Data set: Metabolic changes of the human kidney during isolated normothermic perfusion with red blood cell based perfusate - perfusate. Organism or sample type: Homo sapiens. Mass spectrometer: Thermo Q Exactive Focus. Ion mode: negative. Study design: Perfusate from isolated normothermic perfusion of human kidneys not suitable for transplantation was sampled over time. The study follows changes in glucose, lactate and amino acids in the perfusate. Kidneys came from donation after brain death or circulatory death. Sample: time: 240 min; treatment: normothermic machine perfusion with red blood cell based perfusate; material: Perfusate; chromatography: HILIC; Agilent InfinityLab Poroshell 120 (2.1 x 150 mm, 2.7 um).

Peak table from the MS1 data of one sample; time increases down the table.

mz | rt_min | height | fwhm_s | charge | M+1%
446.872 | 11.96 | 3.6e4 | 3 | - | -
162.982 | 11.97 | 1.0e5 | 27 | - | -
217.002 | 11.97 | 1.0e5 | 16 | - | -
704.848 | 11.97 | 5.4e4 | 3 | - | -
156.998 | 11.97 | 2.5e5 | 2 | - | -
633.842 | 11.97 | 6.3e4 | 3 | - | -
175.006 | 11.98 | 1.9e5 | 13 | - | -
171.103 | 11.98 | 9.2e4 | 2 | - | -
113.024 | 11.98 | 3.1e4 | 7 | - | -
156.895 | 11.98 | 1.8e5 | 7 | - | -
350.749 | 11.98 | 1.5e5 | 3 | - | -
111.000 | 11.98 | 8.2e4 | 5 | - | -
887.318 | 11.98 | 6.7e4 | 3 | - | -
395.857 | 11.98 | 5.3e4 | 4 | - | -
160.893 | 11.99 | 7.5e4 | 3 | - | -
378.912 | 11.99 | 5.6e4 | 8 | - | -
985.763 | 11.99 | 4.9e4 | 2 | - | -
351.090 | 11.99 | 1.0e5 | 2 | - | -
315.253 | 11.99 | 4.8e4 | 5 | - | -
95.980 | 12.00 | 7.4e4 | 4 | - | -
813.963 | 12.00 | 4.3e4 | 4 | - | -
90.028 | 12.00 | 3.6e4 | 3 | - | -
329.029 | 12.00 | 1.2e5 | 22 | - | -
313.355 | 12.00 | 7.9e4 | 2 | - | -
236.971 | 12.01 | 6.6e4 | 4 | - | -
394.882 | 12.01 | 4.4e4 | 3 | - | -
167.983 | 12.02 | 7.4e4 | 3 | - | -
119.069 | 12.02 | 6.2e4 | 13 | - | -
287.081 | 12.03 | 1.9e5 | 12 | - | -
809.804 | 12.03 | 1.2e5 | 2 | - | -
393.856 | 12.03 | 8.8e4 | 4 | - | -
182.093 | 12.03 | 7.8e4 | 4 | - | -
174.012 | 12.03 | 7.2e4 | 3 | - | -
149.072 | 12.03 | 6.2e4 | 7 | - | -
306.375 | 12.03 | 1.3e5 | 8 | - | -
187.107 | 12.03 | 1.0e5 | 6 | - | -
79.956 | 12.03 | 3.1e4 | 4 | - | -
109.040 | 12.04 | 1.0e5 | 18 | - | -
157.087 | 12.04 | 9.1e4 | 13 | - | -
76.979 | 12.04 | 8.7e4 | 2 | - | -
